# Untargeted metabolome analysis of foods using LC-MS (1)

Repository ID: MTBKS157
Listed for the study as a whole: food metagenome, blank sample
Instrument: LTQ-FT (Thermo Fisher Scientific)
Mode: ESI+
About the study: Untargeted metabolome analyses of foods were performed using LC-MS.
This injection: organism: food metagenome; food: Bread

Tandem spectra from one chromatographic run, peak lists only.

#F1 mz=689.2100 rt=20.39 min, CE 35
mz,intensity
347.173,180
365.248,136
509.303,341
527.241,999
629.391,322
671.216,60

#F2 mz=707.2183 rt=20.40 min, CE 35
mz,intensity
365.306,999

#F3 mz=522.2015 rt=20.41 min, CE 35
mz,intensity
163.007,67
289.091,32
322.167,31
324.959,467
330.073,46
342.963,149
486.132,97
486.852,999
504.948,403
513.290,40

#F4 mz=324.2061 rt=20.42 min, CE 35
mz,intensity
212.143,24
233.974,29
268.205,999
305.970,31

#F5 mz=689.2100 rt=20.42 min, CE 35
mz,intensity
347.227,155
365.069,90
509.267,454
527.262,999
528.324,29
569.326,24
599.560,32
629.334,328
630.452,55
671.519,42

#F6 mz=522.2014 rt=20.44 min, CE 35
mz,intensity
235.250,27
296.232,75
325.003,341
343.057,28
377.844,90
419.761,101
454.035,47
486.193,84
486.989,999
504.813,260

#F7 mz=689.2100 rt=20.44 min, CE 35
mz,intensity
347.190,256
365.110,205
509.347,449
510.195,73
527.321,999
528.428,35
569.425,39
629.265,385
671.302,77

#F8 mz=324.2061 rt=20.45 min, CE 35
mz,intensity
212.127,32
233.963,31
268.152,999
306.005,33

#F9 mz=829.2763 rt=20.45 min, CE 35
mz,intensity
678.631,999
709.359,775
713.335,406
730.964,284

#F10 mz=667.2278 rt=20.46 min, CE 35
mz,intensity
325.194,441
358.092,582
448.199,686
484.958,999
487.172,243
529.312,384
628.633,387

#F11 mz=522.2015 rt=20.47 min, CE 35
mz,intensity
324.982,999
342.398,106
343.092,270
359.223,42
385.389,128
480.959,38
487.297,211
503.034,39
504.251,312
504.956,237

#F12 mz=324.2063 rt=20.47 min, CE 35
mz,intensity
212.098,23
234.034,42
268.216,999
305.976,37

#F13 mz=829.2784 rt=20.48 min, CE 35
mz,intensity
325.251,331
691.481,153
709.478,219
772.261,493
780.481,309
785.148,508
793.179,180
799.230,247
801.053,500
810.834,999

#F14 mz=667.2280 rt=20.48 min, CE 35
mz,intensity
365.317,400
486.033,253
486.821,583
568.987,335
577.189,999
585.001,189

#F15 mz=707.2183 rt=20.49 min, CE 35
mz,intensity
279.995,82
365.189,999
366.221,809
613.875,257
658.016,180
672.365,192
689.661,471

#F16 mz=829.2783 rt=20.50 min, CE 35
mz,intensity
240.120,350
591.281,380
603.660,368
665.028,999
666.250,408
785.309,824

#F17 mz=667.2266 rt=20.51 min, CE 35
mz,intensity
325.119,200
420.686,222
487.118,500
514.862,388
527.233,725
549.328,281
648.490,999
649.214,649

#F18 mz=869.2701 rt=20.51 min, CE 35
mz,intensity
293.908,295
365.142,98
374.262,218
506.458,301
538.999,112
659.789,304
705.928,371
707.347,999
841.960,893

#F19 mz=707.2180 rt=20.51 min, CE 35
mz,intensity
365.125,999
366.289,244
528.328,76
636.437,35

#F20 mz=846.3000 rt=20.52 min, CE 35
mz,intensity
319.512,508
810.301,691
829.078,999

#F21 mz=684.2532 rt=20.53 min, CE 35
mz,intensity
267.008,189
325.333,426
456.268,381
486.990,150
521.417,474
648.181,999
649.120,229
666.588,387

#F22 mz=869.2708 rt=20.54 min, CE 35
mz,intensity
365.018,252
527.371,767
570.756,382
707.175,675
750.868,248
771.605,158
779.789,999
788.051,768
803.606,142
850.680,136

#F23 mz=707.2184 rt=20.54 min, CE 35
mz,intensity
330.272,67
366.249,999
528.904,94
546.279,112
550.485,174
590.031,312
616.104,92
618.046,352
671.727,388

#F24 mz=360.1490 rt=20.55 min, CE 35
mz,intensity
162.878,32
271.023,76
280.010,53
289.976,45
315.091,28
325.265,237
325.958,999
342.363,33
343.115,210
343.962,47

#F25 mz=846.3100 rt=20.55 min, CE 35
mz,intensity
647.900,59
671.988,999
809.850,198

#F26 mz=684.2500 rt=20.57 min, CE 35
mz,intensity
266.767,242
324.821,137
366.379,123
416.043,165
443.279,74
504.821,406
551.519,113
647.647,119
654.545,163
666.473,999

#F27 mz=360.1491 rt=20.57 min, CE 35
mz,intensity
180.048,43
248.289,34
271.099,75
306.928,30
307.864,36
325.166,146
326.048,999
330.916,54
343.199,301
344.064,34

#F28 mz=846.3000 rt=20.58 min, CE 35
mz,intensity
263.251,144
314.156,272
468.348,360
595.421,395
765.316,999
799.904,326

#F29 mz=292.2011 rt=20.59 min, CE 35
mz,intensity
204.156,305
210.128,23
221.101,485
246.057,25
263.064,25
274.184,62
275.233,999

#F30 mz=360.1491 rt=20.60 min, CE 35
mz,intensity
162.925,51
288.805,38
324.376,104
324.987,999
341.932,102
342.863,95

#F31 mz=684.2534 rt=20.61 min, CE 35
mz,intensity
396.046,219
432.949,114
486.864,999

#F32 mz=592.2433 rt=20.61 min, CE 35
mz,intensity
187.077,775
205.010,928
349.171,809
366.240,991
366.940,999
512.759,143
528.524,249
556.159,253
557.177,137
574.791,682

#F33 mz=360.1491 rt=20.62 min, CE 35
mz,intensity
162.817,21
163.931,43
270.892,96
272.055,44
325.096,202
325.993,999
343.246,205
344.091,69

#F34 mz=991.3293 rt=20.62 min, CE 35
mz,intensity
649.428,304
851.137,722
930.628,999
954.423,230

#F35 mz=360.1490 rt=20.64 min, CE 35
mz,intensity
162.993,32
288.860,21
324.997,999
342.264,90
343.051,45

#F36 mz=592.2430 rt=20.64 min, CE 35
mz,intensity
187.043,658
205.025,644
349.026,882
412.096,214
493.370,98
528.553,102
556.210,123
562.130,97
573.812,252
574.706,999

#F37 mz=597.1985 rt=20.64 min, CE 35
mz,intensity
231.262,67
346.982,59
389.226,999
390.167,42
393.213,317
435.308,37
551.322,137
552.080,84
561.153,50
578.735,63

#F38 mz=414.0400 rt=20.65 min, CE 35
mz,intensity
294.107,75
299.258,30
301.239,150
302.270,47
305.951,32
310.142,33
324.108,999
368.209,31
378.145,62
396.176,67

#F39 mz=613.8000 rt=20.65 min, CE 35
mz,intensity
284.044,190
396.981,202
433.492,639
434.257,165
443.477,999
456.007,383
527.431,177
567.798,365
577.003,375

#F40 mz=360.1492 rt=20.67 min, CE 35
mz,intensity
162.946,31
324.888,999
342.058,77
342.932,85

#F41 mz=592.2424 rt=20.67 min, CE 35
mz,intensity
187.140,471
204.863,611
349.050,398
366.164,272
366.899,999
529.030,135
555.769,126
556.783,133
573.571,168
574.815,740

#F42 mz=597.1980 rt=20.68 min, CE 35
mz,intensity
231.271,44
389.244,999
390.247,96
393.169,307
394.338,45
551.391,153
552.282,29
561.078,98
578.488,32
579.414,46

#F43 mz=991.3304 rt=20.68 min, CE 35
mz,intensity
500.980,152
589.890,999

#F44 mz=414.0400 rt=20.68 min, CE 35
mz,intensity
171.016,34
189.093,70
294.006,182
301.277,417
324.021,999
348.171,41
378.295,34
395.150,42
396.200,298
405.308,75

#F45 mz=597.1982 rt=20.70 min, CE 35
mz,intensity
347.289,26
389.187,999
390.119,80
393.240,297
394.271,37
537.154,27
551.319,157
559.156,49
561.031,20
578.329,25

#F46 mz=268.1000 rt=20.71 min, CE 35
mz,intensity
135.996,999

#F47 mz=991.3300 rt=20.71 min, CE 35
mz,intensity
485.196,831
579.434,999
837.073,699

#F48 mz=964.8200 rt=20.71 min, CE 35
mz,intensity
338.020,311
724.647,349
756.637,529
783.971,201
907.098,379
924.770,999

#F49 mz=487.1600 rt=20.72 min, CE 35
mz,intensity
277.181,202
307.151,237
324.874,523
361.301,392
365.002,176
397.137,999
451.107,195
457.272,188
464.785,237
468.940,446

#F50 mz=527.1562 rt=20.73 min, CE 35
mz,intensity
347.195,316
365.237,999
438.675,21
467.407,137
509.364,84
510.360,23

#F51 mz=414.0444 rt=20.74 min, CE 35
mz,intensity
171.163,47
294.115,93
298.217,22
301.237,171
324.122,999
368.096,50
395.156,24
396.191,121

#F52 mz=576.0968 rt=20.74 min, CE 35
mz,intensity
340.273,117
396.123,919
414.360,160
443.183,270
456.189,687
485.908,395
529.084,180
540.304,399
558.143,999
564.459,245

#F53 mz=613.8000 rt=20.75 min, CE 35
mz,intensity
414.999,526
433.050,999
443.283,664
462.336,477
478.379,337
495.907,630
523.117,912
577.002,846
601.441,988
604.055,491

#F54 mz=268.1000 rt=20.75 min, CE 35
mz,intensity
136.039,999
212.002,20
231.991,27
250.278,41

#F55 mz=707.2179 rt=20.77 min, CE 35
mz,intensity
365.223,999

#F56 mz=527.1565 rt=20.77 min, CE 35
mz,intensity
347.201,326
365.164,999
437.074,33
467.268,285
468.334,27
509.257,122

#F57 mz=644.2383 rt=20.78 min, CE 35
mz,intensity
249.163,241
267.025,999
288.947,162
302.983,732
325.078,670
444.046,107
486.577,270
546.231,75
596.440,87
626.187,212

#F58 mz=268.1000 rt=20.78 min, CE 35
mz,intensity
136.008,999
250.226,35

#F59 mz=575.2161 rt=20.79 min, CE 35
mz,intensity
367.102,999
369.247,649
395.261,863
458.334,524
467.327,532
501.370,919
510.983,695
530.381,447
537.149,392
556.221,510

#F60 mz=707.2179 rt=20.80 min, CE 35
mz,intensity
365.266,999
490.597,23
605.205,23
649.378,67
